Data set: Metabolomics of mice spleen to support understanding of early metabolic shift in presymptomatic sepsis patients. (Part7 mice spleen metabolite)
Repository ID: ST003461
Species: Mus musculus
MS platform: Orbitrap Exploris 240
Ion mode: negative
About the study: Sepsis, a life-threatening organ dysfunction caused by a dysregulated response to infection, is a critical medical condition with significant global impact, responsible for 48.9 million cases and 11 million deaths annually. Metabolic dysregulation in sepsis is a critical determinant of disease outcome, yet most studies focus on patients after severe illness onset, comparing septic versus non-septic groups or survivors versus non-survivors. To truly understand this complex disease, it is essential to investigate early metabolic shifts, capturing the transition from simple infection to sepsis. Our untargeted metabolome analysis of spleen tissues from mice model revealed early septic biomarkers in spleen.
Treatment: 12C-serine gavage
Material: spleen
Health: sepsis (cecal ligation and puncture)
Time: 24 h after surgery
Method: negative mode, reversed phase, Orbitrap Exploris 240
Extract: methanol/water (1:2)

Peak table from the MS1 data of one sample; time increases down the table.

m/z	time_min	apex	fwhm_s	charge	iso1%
495.047	6.59	6.8e4	3	-	-
344.219	6.60	4.5e5	3	-	-
586.268	6.60	4.5e5	3	-	-
413.204	6.60	4.2e5	3	1	21
286.177	6.60	3.8e5	3	1	21
576.239	6.60	3.2e5	3	1	42
368.036	6.60	2.9e5	3	-	-
357.164	6.60	2.8e5	3	-	-
343.096	6.60	2.5e5	3	-	-
311.159	6.60	2.2e5	3	-	-
333.068	6.60	1.8e5	3	-	-
370.033	6.60	1.7e5	3	-	-
386.099	6.60	1.5e5	3	-	-
342.088	6.60	1.4e5	3	-	-
345.096	6.60	1.4e5	3	-	-
369.044	6.60	1.3e5	3	-	-
411.084	6.60	1.2e5	3	-	-
645.811	6.60	1.1e5	3	-	-
359.140	6.60	1.0e5	3	-	-
112.988	6.60	1.0e5	4	-	-
371.041	6.60	1.0e5	3	-	-
401.071	6.60	9.2e4	3	-	-
489.027	6.60	8.7e4	3	-	-
379.146	6.60	8.0e4	3	-	-
384.100	6.60	7.9e4	3	-	-
456.081	6.60	6.9e4	3	-	-
335.065	6.60	6.6e4	3	-	-
372.099	6.60	6.5e4	3	-	-
376.070	6.60	6.4e4	3	-	-
391.042	6.60	6.0e4	3	-	-
479.071	6.60	5.5e4	3	-	-
366.146	6.62	2.2e5	3	-	-
530.188	6.62	1.0e5	3	-	-
272.162	6.62	9.2e4	3	-	-
517.195	6.63	1.2e5	3	-	-
479.190	6.63	8.0e4	3	1	28
314.209	6.63	7.2e4	3	-	-
350.185	6.63	6.8e4	3	-	-
360.214	6.63	6.8e4	3	-	-
428.202	6.63	6.8e4	2	-	-
467.261	6.63	6.1e4	2	-	-
348.193	6.63	5.3e4	3	-	-
519.208	6.64	1.3e5	3	-	-
441.191	6.64	6.9e4	3	-	-
555.316	6.64	5.5e4	3	-	-
390.204	6.65	3.3e5	5	1	19
259.130	6.65	3.0e5	5	1	14
373.123	6.65	1.2e5	3	-	-
504.196	6.65	6.2e4	4	-	-
229.119	6.65	5.4e4	3	-	-
326.209	6.66	3.3e5	3	1	16
292.130	6.66	2.1e5	3	-	-
334.123	6.66	2.1e5	3	1	24
316.188	6.66	1.6e5	3	-	-
440.202	6.66	1.2e5	3	-	-
279.084	6.66	1.1e5	3	-	-
360.196	6.66	9.1e4	3	-	-
364.201	6.67	4.8e5	3	1	19
428.288	6.67	3.8e5	3	-	-
391.220	6.67	2.6e5	3	1	19
241.119	6.67	2.6e5	3	-	-
373.188	6.67	1.5e5	3	-	-
494.223	6.67	1.2e5	3	-	-
396.212	6.67	1.1e5	3	-	-
441.236	6.67	1.0e5	3	-	-
484.242	6.67	9.1e4	3	-	-
380.230	6.67	9.0e4	5	-	-
159.066	6.67	8.4e4	3	-	-
464.199	6.67	8.4e4	3	-	-
428.149	6.67	8.2e4	3	-	-
454.097	6.67	8.0e4	3	-	-
598.271	6.67	7.2e4	3	-	-
355.112	6.67	6.3e4	4	-	-
572.403	6.68	4.6e5	3	-	-
954.802	6.68	9.3e4	3	3	175
955.805	6.68	7.7e4	3	-	-
456.295	6.68	7.5e4	4	-	-
508.314	6.68	5.4e4	5	-	-
378.065	6.69	4.5e5	3	-	-
380.062	6.69	1.3e5	3	-	-
368.036	6.69	1.3e5	3	-	-
357.164	6.69	1.3e5	3	-	-
343.096	6.69	9.8e4	3	-	-
311.159	6.69	8.2e4	3	-	-
916.460	6.69	7.5e4	3	3	181
515.233	6.69	6.9e4	3	-	-
440.035	6.70	3.3e5	3	-	-
125.873	6.70	3.1e5	4	-	-
364.188	6.70	2.4e5	3	-	-
430.006	6.70	1.9e5	3	-	-
330.204	6.70	1.4e5	3	-	-
409.106	6.70	1.1e5	3	-	-
432.003	6.70	6.6e4	3	-	-
835.396	6.71	9.7e4	3	1	35
957.480	6.71	5.4e4	3	-	-
427.256	6.73	6.1e4	3	-	-
316.167	6.74	3.0e5	3	-	-
405.251	6.74	2.4e5	4	1	26
490.182	6.74	6.8e4	3	-	-
121.029	6.75	1.4e5	3	-	-
189.858	6.75	7.7e4	21	-	-
197.902	6.75	7.3e4	10	-	-
243.135	6.76	2.2e5	3	-	-
320.162	6.76	1.3e5	2	-	-
357.128	6.76	1.1e5	3	-	-
492.197	6.76	9.7e4	3	-	-
452.238	6.76	9.7e4	3	-	-
300.135	6.76	9.0e4	3	-	-
334.177	6.76	8.1e4	3	-	-
401.241	6.76	7.7e4	3	-	-
414.180	6.76	6.9e4	3	-	-
374.222	6.76	6.3e4	3	-	-
275.105	6.76	5.9e4	3	-	-
412.049	6.77	4.6e5	3	-	-
660.279	6.77	2.4e5	3	1	39
402.021	6.77	1.7e5	3	-	-
345.143	6.77	1.4e5	3	-	-
138.907	6.77	1.1e5	66	-	-
404.017	6.77	1.1e5	3	-	-
207.012	6.77	6.8e4	3	-	-
399.261	6.77	6.7e4	5	-	-
379.081	6.77	6.3e4	3	-	-
126.881	6.78	3.1e5	56	-	-
170.871	6.78	2.4e5	60	-	-
128.878	6.78	1.8e5	56	-	-
307.130	6.78	1.3e5	3	-	-
170.833	6.78	8.7e4	10	-	-
270.971	6.78	5.8e4	11	-	-
697.389	6.78	5.6e4	3	-	-
132.868	6.79	2.0e5	52	-	-
219.845	6.79	1.1e5	10	-	-
164.836	6.79	1.1e5	21	-	-
344.219	6.79	9.4e4	3	-	-
231.871	6.79	6.6e4	19	-	-
160.842	6.80	3.5e5	56	-	-
162.839	6.80	3.3e5	56	-	-
513.255	6.80	2.0e5	3	1	32
183.848	6.80	1.9e5	21	-	-
229.874	6.80	1.7e5	38	-	-
207.837	6.80	1.7e5	9	-	-
205.840	6.80	1.6e5	16	-	-
185.845	6.80	1.3e5	35	-	-
187.861	6.80	1.2e5	21	-	-
435.238	6.80	7.8e4	3	-	-
238.858	6.80	7.6e4	19	-	-
383.230	6.80	7.4e4	4	-	-
233.861	6.80	7.2e4	9	-	-
462.257	6.80	6.0e4	3	-	-
209.834	6.80	5.8e4	9	-	-
442.217	6.81	2.7e5	3	1	22
172.868	6.81	1.8e5	60	-	-
293.115	6.81	1.4e5	3	-	-
221.843	6.81	7.1e4	9	-	-
245.887	6.81	5.5e4	39	-	-
316.167	6.83	4.6e5	3	1	19
348.156	6.83	1.0e5	3	-	-
314.209	6.84	2.8e5	3	-	-
377.041	6.84	5.6e4	3	-	-
531.186	6.84	5.4e4	3	-	-
644.208	6.85	4.8e5	2	-	-
345.143	6.85	4.4e5	3	1	18
377.081	6.85	4.4e5	3	1	22
330.204	6.85	2.0e5	3	-	-
420.083	6.85	1.9e5	3	-	-
435.056	6.85	1.9e5	3	-	-
367.052	6.85	1.9e5	3	-	-
406.084	6.85	1.8e5	2	-	-
445.068	6.85	1.8e5	3	-	-
413.131	6.85	1.8e5	3	-	-
523.011	6.85	1.5e5	3	-	-
490.066	6.85	1.2e5	3	-	-
418.084	6.85	1.2e5	3	-	-
376.073	6.85	1.2e5	3	-	-
513.056	6.85	1.1e5	3	-	-
393.125	6.85	1.1e5	3	-	-
410.054	6.85	1.0e5	3	-	-
428.202	6.85	9.5e4	3	-	-
425.027	6.85	9.2e4	3	-	-
394.903	6.85	7.9e4	4	-	-
407.114	6.85	7.6e4	3	-	-
369.049	6.85	7.2e4	2	-	-
381.077	6.85	6.8e4	3	-	-
366.044	6.85	6.8e4	2	-	-
426.034	6.85	6.6e4	3	-	-
553.166	6.85	6.5e4	3	-	-
590.999	6.85	6.3e4	3	-	-
308.864	6.85	5.9e4	75	-	-
658.987	6.85	5.8e4	3	-	-
300.193	6.86	3.2e5	3	-	-
614.239	6.86	1.9e5	3	1	30
357.214	6.86	1.5e5	6	-	-
372.214	6.86	1.2e5	3	-	-
236.979	6.86	8.2e4	4	-	-
92.920	6.86	7.9e4	73	-	-
414.186	6.86	6.3e4	3	-	-
624.268	6.87	4.4e5	3	1	36
692.255	6.87	2.5e5	3	1	35
641.258	6.87	1.7e5	3	-	-
340.224	6.87	1.7e5	3	1	13
578.262	6.87	1.4e5	3	-	-
637.245	6.87	1.0e5	3	-	-
570.221	6.87	9.6e4	3	-	-
498.341	6.87	9.0e4	3	-	-
723.185	6.87	7.8e4	2	-	-
673.314	6.87	6.5e4	3	2	93
713.156	6.87	6.4e4	3	-	-
301.914	6.87	5.5e4	3	-	-
937.459	6.88	2.2e5	3	1	51
172.098	6.89	6.8e4	3	-	-
545.252	6.90	3.4e5	3	1	32
350.151	6.90	2.2e5	3	-	-
357.128	6.90	2.0e5	3	-	-
289.141	6.90	1.7e5	3	-	-
243.890	6.90	1.5e5	43	-	-
153.900	6.90	1.0e5	45	-	-
362.209	6.90	9.1e4	3	-	-
243.135	6.90	7.1e4	6	-	-
562.268	6.91	1.8e5	3	-	-
134.865	6.91	1.4e5	49	-	-
488.066	6.91	9.2e4	3	-	-
661.405	6.91	7.9e4	3	-	-
480.035	6.91	6.0e4	3	-	-
456.063	6.92	2.9e5	3	-	-
446.034	6.92	1.6e5	3	-	-
253.919	6.92	1.3e5	45	-	-
223.902	6.92	6.4e4	18	-	-
436.005	6.92	6.0e4	3	-	-
411.065	6.92	5.8e4	3	-	-
461.089	6.94	1.2e5	3	-	-
451.061	6.94	8.7e4	3	-	-
358.199	6.94	7.5e4	4	-	-
384.154	6.94	7.3e4	3	-	-
348.193	6.94	5.4e4	3	-	-
430.160	6.95	6.7e4	3	-	-
723.336	6.95	6.3e4	3	1	50
522.050	6.95	6.0e4	3	-	-
748.848	6.96	1.7e5	4	2	78
384.175	6.96	1.6e5	3	-	-
143.935	6.96	6.9e4	16	-	-
514.325	6.97	7.0e4	3	-	-
565.322	6.97	5.6e4	4	-	-
527.270	6.98	4.0e5	3	1	24
449.254	6.98	1.8e5	3	-	-
272.162	6.98	1.8e5	3	-	-
476.273	6.98	1.6e5	3	-	-
459.283	6.98	9.1e4	3	-	-
389.162	6.98	6.9e4	3	-	-
413.277	6.98	6.5e4	3	-	-
386.155	6.99	1.6e5	3	-	-
588.344	6.99	1.2e5	3	-	-
171.066	7.00	2.3e5	3	-	-
410.227	7.00	1.4e5	3	-	-
431.128	7.00	1.2e5	3	-	-
442.164	7.00	1.1e5	3	-	-
441.157	7.00	1.1e5	3	-	-
334.177	7.00	8.3e4	3	-	-
478.215	7.00	7.4e4	3	-	-
468.113	7.00	6.1e4	3	-	-
395.151	7.00	5.7e4	3	-	-
173.082	7.01	3.9e5	3	1	7
378.216	7.01	3.7e5	3	-	-
405.236	7.01	2.9e5	3	1	18
350.151	7.01	2.5e5	3	-	-
872.956	7.01	1.5e5	3	2	84
380.213	7.01	1.1e5	3	-	-
401.223	7.01	9.5e4	3	-	-
199.043	7.01	7.9e4	3	-	-
103.040	7.01	6.0e4	5	-	-
196.025	7.01	5.4e4	3	-	-
244.985	7.02	2.2e5	3	-	-
180.989	7.02	1.1e5	5	-	-
734.850	7.04	9.4e4	3	2	79
458.212	7.04	5.4e4	4	-	-
274.112	7.05	2.0e5	3	-	-
376.224	7.05	1.0e5	5	1	18
334.036	7.06	5.9e4	3	-	-
557.331	7.07	8.9e4	3	-	-
182.989	7.07	8.1e4	7	-	-
146.961	7.08	9.1e4	101	-	-
285.080	7.08	7.5e4	3	-	-
514.325	7.08	6.6e4	4	-	-
487.306	7.08	6.2e4	3	-	-
596.292	7.10	1.4e5	3	-	-
356.255	7.10	1.4e5	3	-	-
230.986	7.10	1.2e5	3	-	-
470.249	7.10	6.9e4	3	-	-
690.276	7.10	6.5e4	3	-	-
261.134	7.11	1.5e5	3	-	-
227.093	7.11	1.5e5	3	-	-
271.166	7.11	6.7e4	3	-	-
102.934	7.11	5.3e4	7	-	-
548.323	7.17	3.0e5	3	1	27
512.346	7.17	1.4e5	3	-	-
372.214	7.17	1.2e5	3	-	-
575.342	7.18	2.8e5	3	1	27
571.329	7.18	1.6e5	3	-	-
558.351	7.18	1.4e5	3	1	34
195.874	7.18	7.3e4	19	-	-
376.224	7.18	7.2e4	3	-	-
228.846	7.18	5.4e4	24	-	-
217.866	7.19	4.8e5	25	-	-
239.093	7.19	1.7e5	3	-	-
201.889	7.19	1.7e5	32	-	-
238.875	7.19	1.2e5	20	-	-
169.925	7.19	1.2e5	33	-	-
203.886	7.19	1.2e5	24	-	-
133.907	7.19	8.2e4	32	-	-
158.908	7.19	8.1e4	32	-	-
223.901	7.19	7.2e4	7	-	-
219.863	7.19	7.0e4	32	-	-
279.905	7.19	6.2e4	24	-	-
127.870	7.20	4.4e5	32	-	-
137.899	7.20	3.6e5	42	-	-
227.894	7.20	3.5e5	43	-	-
167.928	7.20	2.8e5	34	-	-
289.934	7.20	8.4e4	32	-	-
161.850	7.20	7.5e4	15	-	-
149.887	7.21	1.4e5	39	-	-
224.895	7.21	1.3e5	25	-	-
148.879	7.21	1.2e5	23	-	-
197.890	7.21	1.0e5	44	-	-
155.874	7.22	1.9e5	51	-	-
157.899	7.22	8.7e4	25	-	-
163.847	7.22	6.5e4	25	-	-
102.933	7.22	5.3e4	7	-	-
193.877	7.23	1.7e5	44	-	-
129.867	7.23	7.5e4	21	-	-
211.098	7.24	1.5e5	5	-	-
157.872	7.24	1.4e5	52	-	-
159.897	7.24	6.6e4	19	-	-
183.005	7.26	1.2e5	3	-	-
249.032	7.27	6.5e4	3	-	-
243.124	7.27	6.0e4	4	-	-
322.941	7.27	5.6e4	4	-	-
125.873	7.28	4.6e5	6	-	-
299.935	7.28	3.8e5	3	-	-
301.932	7.28	1.4e5	3	-	-
339.956	7.29	3.6e5	3	1	21
223.028	7.29	2.8e5	3	-	-
329.927	7.29	1.7e5	3	-	-
332.020	7.29	1.4e5	3	-	-
125.097	7.29	1.1e5	3	-	-
241.039	7.29	9.7e4	3	-	-
321.991	7.29	8.9e4	3	-	-
331.924	7.29	7.9e4	2	-	-
299.096	7.29	6.7e4	3	-	-
209.080	7.29	6.6e4	3	-	-
287.107	7.30	7.9e4	3	-	-
202.091	7.31	7.2e4	3	-	-
338.023	7.32	1.6e5	3	-	-
402.261	7.33	2.0e5	3	-	-
348.051	7.33	1.9e5	3	-	-
356.255	7.33	1.5e5	3	-	-
470.249	7.33	1.3e5	3	-	-
362.030	7.33	7.2e4	3	-	-
340.019	7.33	5.9e4	3	-	-
392.232	7.34	1.4e5	3	-	-
214.145	7.37	1.4e5	3	-	-
400.170	7.37	8.5e4	3	-	-
332.183	7.37	7.6e4	3	-	-
298.214	7.39	4.4e5	3	1	14
334.190	7.39	4.3e5	3	1	20
253.192	7.39	2.4e5	3	1	12
357.197	7.39	1.3e5	3	-	-
255.062	7.39	1.0e5	3	-	-
371.255	7.39	6.3e4	3	-	-
236.096	7.40	2.1e5	3	-	-
625.430	7.41	3.9e5	3	1	35
223.028	7.41	3.6e5	3	-	-
739.423	7.41	3.2e5	3	1	36
671.436	7.41	2.9e5	3	1	32
661.407	7.41	2.6e5	3	1	41
688.426	7.41	2.3e5	3	1	37
385.961	7.41	2.1e5	3	-	-
684.413	7.41	1.4e5	3	-	-
241.039	7.41	8.5e4	5	-	-
491.301	7.42	4.7e5	3	1	29
518.320	7.42	4.3e5	3	1	21
455.324	7.42	4.0e5	3	1	24
287.198	7.42	2.2e5	3	1	18
185.082	7.42	1.3e5	3	-	-
514.307	7.42	1.1e5	3	-	-
210.077	7.43	6.8e4	3	-	-
309.101	7.44	4.1e5	3	1	13
299.027	7.47	1.2e5	3	-	-
201.113	7.50	3.4e5	3	1	13
165.979	7.50	1.7e5	3	-	-
159.103	7.50	6.7e4	3	-	-
168.103	7.52	7.1e4	3	-	-
231.103	7.53	1.7e5	3	-	-
185.118	7.54	9.2e4	3	-	-
228.161	7.55	2.2e5	3	-	-
188.951	7.55	1.2e5	3	-	-
144.962	7.55	7.7e4	3	-	-
190.949	7.55	7.4e4	3	-	-
294.065	7.55	7.1e4	3	-	-
125.873	7.57	3.7e5	7	-	-
417.213	7.58	6.7e4	3	-	-
250.976	7.59	2.6e5	3	-	-
134.987	7.59	1.5e5	3	-	-
